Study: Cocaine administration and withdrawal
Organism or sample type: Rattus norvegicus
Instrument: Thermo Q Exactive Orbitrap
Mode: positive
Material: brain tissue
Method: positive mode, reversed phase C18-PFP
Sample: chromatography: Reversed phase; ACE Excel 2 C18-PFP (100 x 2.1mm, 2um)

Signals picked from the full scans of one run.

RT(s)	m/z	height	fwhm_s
315	254.5	5.9e4	2
315	219.3	5.5e4	2
315	191.2	5.1e4	4
315	714.2	3.7e4	2
316	271.3	7.1e4	2
316	538.2	7.2e4	3
316	274.2	5.1e4	16
316	399.1	4.4e4	3
316	554.4	3.8e4	4
316	195.3	3.6e4	5
316	579.7	3.6e4	4
316	514.3	3.2e4	14
316	426.2	3.1e4	3
316	388.1	3.0e4	8
316	382.2	3.0e4	3
316	556.2	3.0e4	2
316	399.3	6.8e4	3
316	268.6	4.5e4	2
316	494.6	3.4e4	4
316	602.4	3.2e4	8
316	470.3	3.2e4	6
316	458.1	2.9e4	3
317	605.4	3.3e4	10
317	269.4	3.1e4	6
318	340.1	9.6e4	2
318	345.3	5.9e4	2
318	269.0	5.1e4	6
318	264.2	4.5e4	6
318	619.6	4.4e4	3
318	620.7	3.8e4	9
318	341.2	3.7e4	4
318	346.2	3.2e4	7
318	374.1	3.2e4	8
318	663.6	3.2e4	6
318	559.8	3.1e4	4
318	390.1	3.1e4	7
318	249.2	3.0e4	7
318	522.6	7.5e4	2
318	310.2	5.8e4	2
318	308.2	4.5e4	5
